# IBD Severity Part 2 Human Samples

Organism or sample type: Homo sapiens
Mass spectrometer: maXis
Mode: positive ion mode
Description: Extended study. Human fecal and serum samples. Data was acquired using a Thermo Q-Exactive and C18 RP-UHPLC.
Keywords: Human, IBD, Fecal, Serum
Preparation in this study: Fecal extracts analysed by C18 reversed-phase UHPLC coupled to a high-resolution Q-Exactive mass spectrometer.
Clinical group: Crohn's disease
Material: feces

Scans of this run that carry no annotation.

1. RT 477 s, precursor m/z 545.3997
# Product m/z  Rel. Int. (%)
105.067  2
545.403  100

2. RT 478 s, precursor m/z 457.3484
# Product m/z  Rel. Int. (%)
165.090  4
261.130  5
455.310  4
457.348  100

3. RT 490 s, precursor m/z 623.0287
# Product m/z  Rel. Int. (%)
289.940  6
290.929  6
291.937  7
331.955  9
351.958  7
393.972  18
413.974  18
415.972  14
455.989  18
457.981  7
475.992  19
477.987  50
478.983  9
540.004  95
541.004  12
558.015  33
559.020  5
623.032  100

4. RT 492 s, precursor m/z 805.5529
# Product m/z  Rel. Int. (%)
226.949  8
337.272  9
802.510  10
803.495  5
805.559  100

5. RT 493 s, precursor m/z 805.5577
# Product m/z  Rel. Int. (%)
506.868  4
534.985  5
609.379  4
631.924  4
802.516  8
805.565  100

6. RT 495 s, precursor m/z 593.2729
# Product m/z  Rel. Int. (%)
80.947  6
200.950  5
492.258  5
533.250  23
535.252  5
591.120  5
591.467  5
593.279  100

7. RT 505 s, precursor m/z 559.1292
# Product m/z  Rel. Int. (%)
73.047  3
144.081  2
207.030  2
223.064  4
225.039  3
225.060  5
282.051  2
283.040  2
285.003  2
287.005  2
288.003  2
299.058  3
300.061  3
301.068  4
356.069  2
357.067  8
358.058  2
365.301  2
366.308  2
557.325  2
559.130  100

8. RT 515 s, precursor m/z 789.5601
# Product m/z  Rel. Int. (%)
355.264  2
357.277  2
397.271  2
415.285  2
416.285  1
787.551  69
789.564  100

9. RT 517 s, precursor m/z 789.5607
# Product m/z  Rel. Int. (%)
117.092  1
357.280  2
358.280  2
771.561  1
772.548  2
787.450  1
787.545  54
789.567  100

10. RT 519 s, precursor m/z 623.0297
# Product m/z  Rel. Int. (%)
289.943  5
331.952  5
351.958  8
373.967  5
393.970  11
413.983  5
415.973  14
455.988  12
457.987  4
475.993  13
477.990  28
478.987  5
540.006  83
541.014  8
558.018  32
623.033  100

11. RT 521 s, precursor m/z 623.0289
# Product m/z  Rel. Int. (%)
289.942  8
291.940  6
329.961  4
331.955  6
351.959  7
353.956  7
354.942  4
373.956  4
393.971  16
413.978  12
415.973  15
455.987  18
475.995  13
477.990  35
540.007  81
541.010  9
558.018  28
623.034  100

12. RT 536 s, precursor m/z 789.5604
# Product m/z  Rel. Int. (%)
99.085  5
789.566  100

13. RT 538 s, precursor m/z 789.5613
# Product m/z  Rel. Int. (%)
357.279  1
358.279  1
359.292  1
397.271  1
421.234  1
789.567  100

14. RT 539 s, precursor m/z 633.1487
# Product m/z  Rel. Int. (%)
207.028  2
223.062  4
224.063  3
225.060  4
226.059  2
283.057  2
284.819  2
285.012  3
287.006  3
288.010  2
299.061  5
349.153  3
355.068  6
356.069  5
357.068  8
618.857  2
630.415  2
631.452  2
633.153  100

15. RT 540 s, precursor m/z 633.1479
# Product m/z  Rel. Int. (%)
73.047  2
75.043  1
149.044  1
150.045  1
167.057  1
223.062  3
224.064  2
225.042  2
226.057  1
226.954  1
227.041  1
266.999  1
283.050  1
284.040  1
285.007  2
287.003  1
299.061  2
300.067  1
301.059  2
303.027  1
355.069  3
356.069  3
357.068  8
358.072  1
359.029  1
359.067  1
361.039  1
362.031  1
371.098  1
373.097  2
431.085  2
630.420  1
630.473  1
631.410  1
631.490  1
633.151  100

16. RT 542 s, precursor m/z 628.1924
# Product m/z  Rel. Int. (%)
73.046  9
149.043  12
167.056  6
184.891  5
223.064  42
224.067  7
225.043  9
225.059  10
241.071  5
266.998  9
281.048  14
283.043  4
285.009  28
286.019  6
297.082  5
298.081  4
299.062  36
300.060  10
301.061  6
339.288  6
341.019  7
342.019  3
355.068  100
356.069  28
357.067  15
359.028  13
360.030  8
361.025  5
371.101  16
372.094  4
373.095  6
429.088  8
430.077  5
445.122  4
581.118  3
625.029  6

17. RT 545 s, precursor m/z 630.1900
# Product m/z  Rel. Int. (%)
90.976  22
223.067  58
225.040  17
242.846  25
266.998  24
281.061  21
299.062  64
355.069  100
356.071  31
357.064  25
359.023  18
373.082  17
429.088  21
627.459  30

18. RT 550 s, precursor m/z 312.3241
# Product m/z  Rel. Int. (%)
83.083  6
88.074  10
93.072  5
102.088  14
107.086  7
116.107  4
135.117  6
172.167  5
200.204  5
228.236  4
310.309  5
312.327  100

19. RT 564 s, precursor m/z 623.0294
# Product m/z  Rel. Int. (%)
125.991  4
331.954  10
333.955  5
351.955  4
393.969  20
413.977  9
415.969  18
455.986  16
457.982  5
475.991  12
477.987  44
478.982  7
540.005  100
541.002  11
558.014  31
623.030  100

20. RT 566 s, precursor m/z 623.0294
# Product m/z  Rel. Int. (%)
289.939  5
331.952  9
351.960  4
393.971  17
395.969  4
413.973  10
415.971  13
455.987  11
457.982  5
475.989  14
477.987  33
478.988  6
540.005  71
541.001  8
558.014  29
623.030  100

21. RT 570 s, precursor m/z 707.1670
# Product m/z  Rel. Int. (%)
73.046  2
140.095  1
148.979  1
157.118  1
166.088  1
177.109  1
184.884  1
223.070  2
226.045  1
281.053  1
282.053  1
283.054  1
284.810  1
285.004  2
297.080  1
299.078  1
343.006  2
355.067  2
356.068  3
357.061  5
358.062  1
359.032  2
360.031  2
361.034  2
362.020  1
371.105  1
372.100  1
373.093  2
374.108  1
429.085  1
431.080  1
432.093  2
629.903  1
704.128  1
705.538  1
707.164  100

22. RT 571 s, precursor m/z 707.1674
# Product m/z  Rel. Int. (%)
133.083  1
184.886  1
201.107  1
223.060  1
224.063  2
225.049  1
255.156  1
284.818  1
285.022  1
297.078  1
299.066  3
300.057  1
301.063  1
302.056  1
341.015  1
355.064  2
356.066  3
357.066  2
358.067  1
359.026  1
361.027  2
362.024  1
372.097  2
429.097  1
430.086  1
431.080  2
432.091  1
445.116  1
447.111  1
553.349  1
563.377  1
703.460  1
704.448  1
705.413  1
705.457  1
707.166  100

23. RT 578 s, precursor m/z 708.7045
# Product m/z  Rel. Int. (%)
151.936  4
157.101  5
190.900  5
200.852  4
303.176  4
352.917  4
374.977  5
487.304  4
497.314  4
580.362  4
603.178  4
707.163  100
708.702  10

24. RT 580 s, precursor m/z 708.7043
# Product m/z  Rel. Int. (%)
133.082  10
158.982  6
177.108  5
235.788  4
284.808  8
332.172  5
352.809  6
371.832  5
376.901  5
381.238  8
386.737  6
414.297  13
560.664  5
678.442  6
702.951  5
707.163  100
708.701  16

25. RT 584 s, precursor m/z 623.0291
# Product m/z  Rel. Int. (%)
351.955  6
393.966  16
413.975  12
415.966  8
455.982  13
457.982  6
475.988  11
477.985  21
478.988  4
540.000  74
541.005  10
558.009  21
623.024  100

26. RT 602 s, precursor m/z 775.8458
# Product m/z  Rel. Int. (%)
81.029  8
117.087  17
167.051  10
223.064  5
250.836  5
281.051  7
291.218  6
297.079  11
298.075  8
299.058  19
300.051  11
303.026  5
355.063  34
356.066  21
357.056  7
359.024  7
359.134  6
371.098  100
372.098  38
373.094  13
429.086  27
430.087  15
445.115  28
446.114  20
447.102  8
470.331  6
503.105  17
504.120  6
505.093  6
734.974  7
773.379  5
773.477  5
775.840  25

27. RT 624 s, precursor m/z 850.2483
# Product m/z  Rel. Int. (%)
149.042  7
167.053  5
221.083  4
223.061  24
224.062  4
225.044  4
239.094  5
281.048  11
282.050  3
285.005  11
297.080  12
298.079  3
299.058  28
300.059  7
301.056  5
341.015  6
355.067  100
356.068  32
357.065  18
358.068  3
359.024  24
360.028  5
361.020  4
371.098  48
372.099  19
373.093  12
374.081  3
415.033  6
429.086  34
430.086  14
431.081  6
445.116  21
446.120  9
447.118  4
503.104  3
504.112  4

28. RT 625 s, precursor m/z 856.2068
# Product m/z  Rel. Int. (%)
223.063  8
224.060  5
225.058  4
283.044  5
285.006  5
287.000  4
297.077  6
298.080  8
299.059  7
300.063  8
301.057  12
343.016  4
355.067  44
356.066  41
357.066  51
358.060  13
359.026  11
359.063  10
360.022  9
361.021  11
362.026  4
371.096  30
372.098  19
373.095  22
374.096  12
417.039  4
429.090  7
430.082  10
431.080  16
432.074  7
445.115  10
446.107  6
447.115  13
448.115  5
505.106  5
856.198  100

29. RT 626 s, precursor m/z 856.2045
# Product m/z  Rel. Int. (%)
149.042  6
190.897  6
223.061  27
224.060  7
281.047  12
285.006  15
297.078  6
298.078  6
299.059  21
300.061  14
301.058  11
341.018  14
342.015  7
355.066  72
356.068  50
357.065  62
358.066  30
359.025  16
360.025  17
361.028  16
362.017  7
371.099  35
372.098  29
373.095  43
374.089  9
375.073  7
429.084  14
430.087  12
431.081  26
432.081  7
445.113  10
446.111  8
447.112  11
448.117  7
505.113  6
856.203  100

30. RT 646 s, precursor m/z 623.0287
# Product m/z  Rel. Int. (%)
107.965  4
123.039  8
125.990  4
185.943  5
231.060  4
239.093  5
248.974  5
251.130  5
253.100  5
269.936  7
290.923  4
329.175  5
331.952  6
351.955  9
352.935  4
373.940  5
393.969  19
411.975  5
413.973  9
415.968  19
433.985  5
455.981  14
456.990  4
457.981  9
475.988  8
477.985  29
539.999  73
541.007  4
558.012  23
602.006  5
623.028  100

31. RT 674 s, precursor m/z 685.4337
# Product m/z  Rel. Int. (%)
685.431  100

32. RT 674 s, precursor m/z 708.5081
# Product m/z  Rel. Int. (%)
90.974  10
158.962  6
200.950  5
221.114  5
226.948  14
227.074  5
295.147  5
352.897  6
385.206  6
441.212  5
495.267  32
496.265  9
497.279  6
551.328  49
552.328  28
553.326  5
607.384  72
608.393  30
609.392  7
663.449  100
664.454  31
665.435  5
704.506  6
704.962  5
705.330  5

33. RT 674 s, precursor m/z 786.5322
# Product m/z  Rel. Int. (%)
122.095  37
124.085  100
125.089  8
200.948  5
202.984  5
216.919  7
226.943  8
423.066  6
551.325  26
552.332  16
605.174  6
607.384  25
608.394  19
663.453  24
664.458  19
745.490  5
764.842  7
770.057  5
783.528  8
783.873  13
784.234  5
784.546  8

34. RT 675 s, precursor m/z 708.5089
# Product m/z  Rel. Int. (%)
80.947  4
158.956  4
181.079  7
200.947  5
201.054  4
206.890  5
259.122  4
315.185  5
377.156  4
437.205  4
439.203  8
495.261  32
496.268  14
551.328  41
552.328  27
553.330  6
607.388  100
608.391  60
609.409  6
663.449  72
664.454  37
664.512  5
665.457  6
708.501  9

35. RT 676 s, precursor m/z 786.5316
# Product m/z  Rel. Int. (%)
80.946  4
117.086  4
122.094  33
124.084  100
125.088  5
198.951  4
226.952  4
286.960  4
305.132  4
410.928  3
495.272  8
551.325  15
552.330  8
607.386  24
608.393  8
663.451  26
664.452  12
743.435  3
758.650  4
765.176  4
767.032  4
783.533  9
783.866  6
784.158  4
784.550  4
784.986  4

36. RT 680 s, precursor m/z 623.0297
# Product m/z  Rel. Int. (%)
181.078  10
184.887  10
211.089  11
226.948  40
252.911  11
287.948  11
290.921  13
415.971  11
455.979  13
475.985  21
477.990  20
539.999  63
558.013  26
561.316  13
620.451  15
621.291  10
623.025  100

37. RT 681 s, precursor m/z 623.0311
# Product m/z  Rel. Int. (%)
123.040  15
158.962  33
197.021  15
197.081  20
226.950  15
237.110  26
273.314  15
287.950  15
289.134  13
290.928  14
291.076  21
295.145  15
352.938  25
393.973  23
413.973  23
415.969  14
433.257  16
441.212  14
455.986  24
475.987  20
477.985  17
539.945  15
540.001  100
540.067  15
558.018  29
621.348  14
623.027  88

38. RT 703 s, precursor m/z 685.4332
# Product m/z  Rel. Int. (%)
90.975  7
123.042  4
148.978  3
158.963  3
203.031  4
216.914  2
218.924  3
226.950  6
237.111  3
264.853  2
357.157  3
410.980  3
647.004  2
683.624  4
685.433  100

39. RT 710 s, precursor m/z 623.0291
# Product m/z  Rel. Int. (%)
90.977  12
125.992  13
132.983  13
158.965  30
181.080  26
216.921  15
217.078  19
226.950  27
290.919  16
292.924  14
311.147  15
323.146  20
351.953  18
413.977  24
475.990  19
477.991  22
540.003  85
558.010  23
621.415  13
623.027  100

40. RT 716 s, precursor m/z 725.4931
# Product m/z  Rel. Int. (%)
123.039  9
158.961  5
216.919  10
226.951  25
352.896  9
368.175  6
414.948  6
456.832  6
607.266  5
655.239  5
685.435  100
686.440  37
687.440  7
723.325  6
725.496  13
